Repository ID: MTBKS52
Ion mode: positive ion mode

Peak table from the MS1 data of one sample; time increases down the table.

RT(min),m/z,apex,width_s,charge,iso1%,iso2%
16.91,357.266,3.9e1,7,-,-,-
16.91,554.572,3.5e1,3,-,-,-
16.91,674.663,2.8e1,3,-,-,-
16.91,385.300,2.8e1,3,-,-,-
16.91,492.454,2.3e1,4,-,-,-
16.91,656.610,2.1e1,7,-,-,-
16.91,523.509,1.9e1,5,-,-,-
16.91,525.528,1.8e1,4,-,-,-
16.92,414.280,2.8e1,7,-,-,-
16.92,577.547,2.3e1,6,-,-,-
16.92,676.672,2.3e1,4,-,-,-
16.92,600.551,2.0e1,5,-,-,-
16.92,341.274,1.8e1,4,-,-,-
16.93,658.621,3.4e1,7,-,-,-
16.93,595.601,2.3e1,5,-,-,-
16.93,652.681,2.1e1,4,-,-,-
16.93,561.510,2.0e1,3,-,-,-
16.93,544.486,1.7e1,7,-,-,-
16.93,571.479,1.6e1,2,-,-,-
16.94,552.558,4.5e1,6,-,-,-
16.94,429.326,2.3e1,5,-,-,-
16.94,546.506,2.0e1,7,-,-,-
16.95,580.588,5.6e1,6,-,-,-
16.95,568.582,4.0e1,5,-,-,-
16.95,769.495,3.1e1,4,-,-,-
16.95,650.656,3.0e1,8,-,-,-
16.95,217.111,2.8e1,4,-,-,-
16.95,764.532,2.6e1,4,-,-,-
16.95,261.141,1.8e1,5,-,-,-
16.95,576.557,3.9e1,8,-,-,-
16.95,610.630,3.6e1,4,-,-,-
16.96,538.537,4.8e1,13,-,-,-
16.96,648.647,4.3e1,27,-,-,-
16.96,596.623,4.2e1,3,-,-,-
16.96,604.592,3.8e1,4,-,-,-
16.96,510.490,3.1e1,4,-,-,-
16.96,551.528,2.1e1,4,-,-,-
16.96,585.512,1.9e1,2,-,-,-
16.96,716.699,1.6e1,5,-,-,-
16.96,402.294,1.5e1,4,-,-,-
16.97,524.523,3.5e1,7,-,-,-
16.97,628.593,2.1e1,4,-,-,-
16.98,556.464,1.6e1,4,-,-,-
17.00,284.187,3.6e1,3,-,-,-
17.00,249.175,1.9e1,3,-,-,-
17.00,559.487,1.7e1,5,-,-,-
17.01,340.036,4.4e1,4,-,-,-
17.01,339.652,3.9e1,4,-,-,-
17.01,336.326,2.1e1,4,-,-,-
17.01,361.338,1.9e1,3,-,-,-
17.01,1128.511,1.4e1,6,-,-,-
17.01,303.313,6.3e1,4,-,-,-
17.01,376.321,5.0e1,4,-,-,-
17.01,392.312,4.1e1,3,-,-,-
17.01,254.253,3.9e1,3,-,-,-
17.01,636.648,3.7e1,6,-,-,-
17.01,211.172,3.1e1,4,-,-,-
17.01,340.785,3.1e1,3,-,-,-
17.01,1891.222,3.0e1,3,1,123,74
17.01,240.236,2.7e1,3,-,-,-
17.02,1896.181,5.7e1,3,1,95,71
17.02,193.162,4.2e1,5,-,-,-
17.02,889.540,3.9e1,11,-,-,-
17.02,951.546,2.7e1,7,-,-,-
17.02,1127.477,2.6e1,9,-,-,-
17.02,661.496,2.5e1,4,-,-,-
17.03,590.561,4.4e1,6,-,-,-
17.03,982.659,4.4e1,9,1,91,-
17.03,649.658,3.9e1,4,-,-,-
17.03,401.299,3.2e1,4,-,-,-
17.03,855.456,2.8e1,9,-,-,-
17.03,949.518,2.7e1,2,-,-,-
17.03,572.528,2.4e1,2,-,-,-
17.03,978.549,1.8e1,5,-,-,-
17.03,352.327,1.5e1,3,-,-,-
17.04,1024.670,4.6e1,6,-,-,-
17.04,648.656,3.9e1,6,-,-,-
17.04,548.527,2.8e1,8,-,-,-
17.04,534.510,2.7e1,11,-,-,-
17.04,692.731,2.5e1,5,-,-,-
17.04,909.472,2.4e1,5,-,-,-
17.04,341.277,2.3e1,9,-,-,-
17.04,911.501,2.1e1,2,-,-,-
17.04,1025.661,2.1e1,10,-,-,-
17.04,663.661,1.9e1,4,-,-,-
17.04,1038.671,1.8e1,3,-,-,-
17.04,1045.579,1.8e1,4,-,-,-
17.05,888.529,6.3e1,9,-,-,-
17.05,413.273,5.2e1,7,-,-,-
17.05,634.634,5.0e1,12,-,-,-
17.05,554.572,4.3e1,4,-,-,-
17.05,537.518,2.2e1,5,-,-,-
17.05,570.598,2.1e1,8,-,-,-
17.06,606.600,6.1e1,5,1,51,-
17.06,887.477,2.5e1,3,-,-,-
17.06,573.515,2.5e1,8,-,-,-
17.06,535.497,2.3e1,8,-,-,-
17.06,313.240,2.3e1,5,-,-,-
17.06,1067.599,2.2e1,5,-,-,-
17.06,528.540,1.4e1,8,-,-,-
17.06,566.575,6.1e1,7,-,-,-
17.06,596.619,5.1e1,11,-,-,-
17.06,915.475,4.2e1,7,1,65,-
17.06,977.557,4.1e1,13,-,-,-
17.06,848.509,4.0e1,9,-,-,-
17.06,638.667,3.5e1,11,-,-,-
17.06,534.499,3.0e1,8,-,-,-
17.06,512.528,2.8e1,12,-,-,-
17.06,927.518,2.2e1,12,-,-,-
17.06,438.389,2.1e1,8,-,-,-
17.06,493.453,2.0e1,6,-,-,-
17.06,533.483,2.0e1,3,-,-,-
17.07,646.633,5.6e1,5,-,-,-
17.07,568.590,5.5e1,4,-,-,-
17.07,182.195,5.5e1,9,-,-,-
17.07,538.537,4.9e1,5,-,-,-
17.07,562.535,4.5e1,11,-,-,-
17.07,869.458,3.4e1,10,-,-,-
17.07,593.582,3.2e1,6,-,-,-
17.07,1007.571,3.0e1,6,-,-,-
17.07,897.461,2.9e1,9,-,-,-
17.07,654.601,2.7e1,4,-,-,-
17.07,633.630,2.4e1,4,-,-,-
17.07,628.601,2.3e1,6,-,-,-
17.07,927.498,1.9e1,4,-,-,-
17.07,746.577,1.4e1,3,-,-,-
17.08,929.569,5.4e1,12,-,-,-
17.08,634.637,5.4e1,7,-,-,-
17.08,674.657,4.8e1,3,-,-,-
17.08,602.574,4.3e1,6,-,-,-
17.08,579.568,3.6e1,4,-,-,-
17.08,553.549,3.3e1,5,-,-,-
17.08,586.535,3.2e1,8,-,-,-
17.08,429.322,3.1e1,5,-,-,-
17.08,543.458,2.4e1,5,-,-,-
17.08,898.447,2.0e1,4,-,-,-
17.08,452.420,1.9e1,6,-,-,-
17.09,580.583,6.6e1,11,-,-,-
17.09,608.613,6.2e1,8,-,-,-
17.09,536.522,4.2e1,10,-,-,-
17.09,357.269,3.9e1,18,-,-,-
17.09,496.488,2.8e1,8,-,-,-
17.09,571.500,2.4e1,5,-,-,-
17.09,967.542,2.0e1,5,-,-,-
17.09,544.478,2.0e1,4,-,-,-
17.09,661.647,1.8e1,3,-,-,-
17.10,648.643,5.1e1,2,1,58,-
17.10,644.612,3.8e1,7,-,-,-
17.10,591.571,3.7e1,18,-,-,-
17.10,949.522,3.3e1,4,-,-,-
17.10,512.517,3.0e1,7,-,-,-
17.10,692.706,2.3e1,5,-,-,-
17.10,849.525,2.2e1,4,-,-,-
17.10,485.385,1.7e1,7,-,-,-
17.10,720.738,1.6e1,8,-,-,-
17.11,564.550,6.1e1,6,1,58,-
17.11,524.514,5.0e1,10,-,-,-
17.11,146.985,4.1e1,17,-,-,-
17.11,419.323,3.9e1,4,-,-,-
17.11,560.519,3.0e1,17,-,-,-
17.11,508.481,3.0e1,5,-,-,-
17.11,619.609,2.6e1,7,-,-,-
17.11,556.474,2.5e1,3,-,-,-
17.11,519.466,2.0e1,9,-,-,-
17.12,620.619,6.5e1,10,-,-,-
17.12,602.564,4.7e1,21,-,-,-
17.12,401.289,3.6e1,4,-,-,-
17.12,487.371,2.9e1,5,-,-,-
17.12,551.536,2.7e1,7,-,-,-
17.12,689.670,2.6e1,6,-,-,-
17.12,575.534,2.3e1,7,-,-,-
17.12,532.491,2.2e1,5,-,-,-
17.12,507.465,1.9e1,4,-,-,-
17.12,828.435,1.5e1,4,-,-,-
17.12,616.587,4.2e1,15,-,-,-
17.12,406.334,3.5e1,5,-,-,-
17.12,567.574,3.0e1,9,-,-,-
17.12,494.476,2.5e1,12,-,-,-
17.12,907.488,2.3e1,7,-,-,-
17.12,937.525,2.3e1,4,-,-,-
17.12,526.428,2.1e1,4,-,-,-
17.12,380.334,1.7e1,5,-,-,-
17.13,564.560,5.4e1,15,-,-,-
17.13,604.591,5.2e1,6,-,-,-
17.13,672.647,3.9e1,15,-,-,-
17.13,583.600,2.8e1,3,-,-,-
17.13,663.675,1.8e1,5,-,-,-
17.13,102.096,1.6e1,7,-,-,-
17.14,574.535,3.8e1,6,-,-,-
17.14,748.545,3.7e1,10,-,-,-
17.14,656.596,3.6e1,9,-,-,-
17.14,385.301,3.5e1,7,-,-,-
17.14,371.285,2.7e1,11,-,-,-
17.14,674.669,2.6e1,3,-,-,-
17.14,571.468,2.5e1,5,-,-,-
17.14,651.675,2.4e1,4,-,-,-
17.14,611.634,2.3e1,9,-,-,-
17.14,528.432,2.2e1,8,-,-,-
17.14,640.577,1.8e1,6,-,-,-
17.15,578.573,6.2e1,35,-,-,-
17.15,742.506,4.3e1,5,1,55,-
17.15,662.661,4.1e1,8,-,-,-
17.15,605.582,3.8e1,7,-,-,-
17.15,520.496,3.1e1,11,-,-,-
17.15,827.414,2.6e1,11,-,-,-
17.16,736.556,5.2e1,5,-,-,-
17.16,550.544,5.2e1,6,-,-,-
17.16,696.523,5.1e1,6,-,-,-
17.16,445.325,3.6e1,8,-,-,-
17.16,633.631,2.3e1,4,-,-,-
17.16,849.512,1.8e1,3,-,-,-
17.16,1103.752,1.5e1,3,-,-,-
17.17,701.420,6.1e1,4,-,-,-
17.17,610.630,5.3e1,6,-,-,-
17.17,721.529,4.7e1,4,1,61,-
17.17,748.533,3.7e1,8,-,-,-
17.17,731.496,3.6e1,4,-,-,-
17.17,1348.878,3.2e1,5,-,-,-
17.17,569.585,3.0e1,3,-,-,-
17.17,935.530,2.7e1,4,-,-,-
17.17,494.467,2.6e1,12,-,-,-
17.17,420.322,2.0e1,7,-,-,-
17.17,580.592,6.1e1,4,-,-,-
17.17,622.623,5.3e1,5,-,-,-
17.17,441.311,4.3e1,4,-,-,-
17.17,894.500,3.9e1,4,-,-,-
17.17,593.596,3.6e1,3,-,-,-
17.17,521.482,2.7e1,7,-,-,-
17.17,1347.907,2.7e1,3,-,-,-
17.17,706.522,2.6e1,7,-,-,-
17.17,514.544,1.9e1,5,-,-,-
17.17,673.658,1.7e1,14,-,-,-
17.17,777.565,1.5e1,4,-,-,-
17.18,538.544,4.7e1,7,-,-,-
17.18,609.622,4.5e1,4,-,-,-
17.18,563.544,3.6e1,9,-,-,-
17.18,511.510,3.2e1,4,-,-,-
17.18,102.092,2.4e1,6,-,-,-
17.18,539.535,2.2e1,4,-,-,-
17.18,521.491,2.2e1,4,-,-,-
17.18,703.421,2.0e1,4,-,-,-
17.18,484.386,1.8e1,13,-,-,-
17.18,675.672,1.8e1,5,-,-,-
17.18,491.437,1.5e1,5,-,-,-
17.18,887.471,1.4e1,4,-,-,-
17.19,604.582,5.6e1,31,-,-,-
17.19,648.658,4.6e1,6,-,-,-
17.19,568.585,4.6e1,17,-,-,-
17.19,534.503,3.4e1,5,-,-,-
17.19,579.575,3.3e1,7,-,-,-
17.19,603.573,3.2e1,5,-,-,-
17.19,473.359,2.6e1,14,-,-,-
17.19,393.313,1.7e1,7,-,-,-
17.19,707.493,1.7e1,4,-,-,-
17.19,790.558,1.5e1,5,-,-,-
17.20,928.580,3.3e1,4,-,-,-
17.20,686.661,2.9e1,16,-,-,-
17.20,589.546,2.9e1,7,-,-,-
17.20,452.413,1.9e1,7,-,-,-
17.20,541.567,1.8e1,4,-,-,-
17.20,485.382,1.6e1,3,-,-,-
17.20,909.483,1.4e1,3,-,-,-
17.21,606.599,6.2e1,4,1,47,-
17.21,582.604,5.5e1,8,-,-,-
17.21,572.509,3.9e1,5,-,-,-
17.21,617.591,2.5e1,6,-,-,-
17.21,677.670,1.9e1,10,-,-,-
17.21,507.469,1.7e1,5,-,-,-
17.21,480.463,1.5e1,3,-,-,-
17.21,442.310,1.5e1,3,-,-,-
17.22,566.568,6.3e1,13,-,-,-
17.22,664.689,4.6e1,10,-,-,-
17.22,630.605,4.0e1,9,-,-,-
17.22,638.664,3.7e1,6,-,-,-
17.22,535.498,2.8e1,7,-,-,-
17.22,556.460,2.6e1,7,-,-,-
17.22,261.138,1.6e1,5,-,-,-
17.23,576.551,5.6e1,19,1,60,-
17.23,636.650,5.2e1,5,-,-,-
17.23,650.658,4.5e1,9,-,-,-
17.23,550.536,4.4e1,8,-,-,-
17.23,662.668,4.2e1,4,-,-,-
17.23,526.538,3.5e1,14,-,-,-
17.23,273.172,2.7e1,4,-,-,-
17.23,265.970,2.4e1,16,-,-,-
17.23,686.643,2.4e1,4,-,-,-
17.23,529.439,2.2e1,10,-,-,-
17.23,419.324,4.9e1,8,-,-,-
17.23,217.111,3.3e1,6,-,-,-
17.23,581.582,3.2e1,8,-,-,-
17.23,702.699,3.1e1,12,-,-,-
17.23,627.555,2.2e1,4,-,-,-
17.24,112.092,2.4e1,7,-,-,-
17.24,700.689,1.7e1,5,-,-,-
17.25,524.519,4.6e1,7,1,39,-
17.25,624.648,4.1e1,4,-,-,-
17.25,443.338,4.1e1,14,-,-,-
17.25,574.531,3.4e1,5,-,-,-
17.25,638.656,3.0e1,4,-,-,-
17.25,654.590,2.5e1,4,-,-,-
17.25,714.703,2.4e1,6,-,-,-
17.25,684.218,2.3e1,8,-,-,-
17.25,686.201,1.9e1,7,-,-,-
17.25,459.339,1.9e1,5,-,-,-
17.25,658.512,1.7e1,5,-,-,-
17.25,611.525,1.6e1,7,-,-,-
17.26,646.629,4.9e1,7,1,48,-
17.26,536.522,4.6e1,5,-,-,-
17.26,496.486,2.6e1,7,-,-,-
17.26,611.628,2.4e1,4,-,-,-
17.26,528.424,2.2e1,7,-,-,-
17.26,599.530,2.0e1,7,-,-,-
17.26,598.637,1.6e1,4,-,-,-
17.26,380.341,1.4e1,5,-,-,-
17.27,590.563,5.3e1,5,-,-,-
17.27,313.244,3.0e1,5,-,-,-
17.27,551.545,2.7e1,11,-,-,-
17.27,619.452,2.7e1,4,-,-,-
17.27,532.481,2.5e1,4,-,-,-
17.27,556.589,2.0e1,9,-,-,-
17.27,555.578,1.9e1,4,-,-,-
17.27,706.735,1.8e1,3,-,-,-
17.28,538.535,5.7e1,10,-,-,-
17.28,961.573,4.3e1,6,-,-,-
17.28,623.639,3.7e1,20,-,-,-
17.28,569.590,3.0e1,4,-,-,-
17.28,642.606,2.8e1,8,-,-,-
17.28,385.302,2.7e1,7,-,-,-
17.28,692.711,2.5e1,4,-,-,-
17.28,651.674,2.5e1,4,-,-,-
17.28,698.226,2.4e1,7,-,-,-
17.28,594.596,6.4e1,12,1,61,-
17.28,621.612,3.8e1,8,-,-,-
17.28,563.535,3.4e1,10,-,-,-
17.28,652.663,3.2e1,7,-,-,-
17.28,445.317,3.0e1,9,-,-,-
17.28,546.500,2.6e1,3,-,-,-
17.28,547.506,2.0e1,4,-,-,-
17.29,648.644,5.9e1,25,1,60,-
17.29,550.542,5.7e1,9,-,-,-
17.29,604.590,5.0e1,6,-,-,-
17.29,636.636,4.9e1,3,-,-,-
17.29,695.505,3.9e1,3,-,-,-
17.29,522.512,3.8e1,6,-,-,-
17.29,605.588,3.5e1,10,-,-,-
17.29,853.460,3.0e1,6,-,-,-
17.29,421.337,2.3e1,5,-,-,-
17.29,532.369,1.5e1,5,-,-,-
17.29,671.624,1.4e1,4,-,-,-
17.30,610.637,5.1e1,8,-,-,-
17.30,510.508,3.7e1,5,-,-,-
17.30,473.350,2.3e1,5,-,-,-
17.30,503.428,2.2e1,3,-,-,-
17.30,424.381,2.1e1,6,-,-,-
17.30,498.401,1.6e1,3,-,-,-
17.30,497.491,1.5e1,5,-,-,-
17.31,676.667,3.8e1,5,-,-,-
17.31,691.527,3.2e1,8,-,-,-
17.31,575.536,2.5e1,7,-,-,-
17.31,583.606,2.1e1,4,-,-,-
17.31,747.538,1.8e1,4,-,-,-
17.31,408.374,1.7e1,3,-,-,-
17.32,622.635,6.2e1,12,-,-,-
17.32,339.347,4.3e1,6,-,-,-
17.32,540.555,4.2e1,7,-,-,-
17.32,750.537,3.8e1,7,-,-,-
17.32,638.653,3.7e1,5,-,-,-
17.32,658.622,3.4e1,12,-,-,-
17.32,586.537,3.3e1,6,-,-,-
17.32,584.615,2.2e1,5,-,-,-
17.32,599.516,2.1e1,4,-,-,-
17.32,498.503,2.1e1,5,-,-,-
17.32,698.641,2.1e1,4,-,-,-
17.32,541.567,2.0e1,4,-,-,-
17.32,611.628,2.0e1,4,-,-,-
17.32,112.089,2.0e1,17,-,-,-
17.32,665.473,1.6e1,4,-,-,-
17.33,644.604,4.0e1,4,-,-,-
17.33,534.508,3.9e1,10,-,-,-
17.33,934.545,2.3e1,7,-,-,-
17.33,603.567,2.2e1,5,-,-,-
17.33,663.681,2.2e1,5,-,-,-
17.33,480.462,1.9e1,5,-,-,-
17.33,102.094,1.9e1,9,-,-,-
17.34,512.518,3.1e1,5,-,-,-
17.34,806.557,2.2e1,5,-,-,-
17.34,659.645,2.0e1,5,-,-,-
17.34,391.293,2.0e1,4,-,-,-
17.34,491.433,1.7e1,4,-,-,-
17.34,955.615,2.7e1,5,-,-,-
17.34,647.630,2.6e1,3,-,-,-
17.34,677.670,2.1e1,5,-,-,-
17.34,509.496,1.9e1,7,-,-,-
17.34,484.490,1.9e1,5,-,-,-
17.34,617.484,1.7e1,6,-,-,-
17.34,408.365,1.5e1,5,-,-,-
17.35,554.565,5.0e1,14,-,-,-
17.35,536.519,4.2e1,3,-,-,-
17.35,549.525,2.7e1,6,-,-,-
17.35,494.470,2.5e1,4,-,-,-
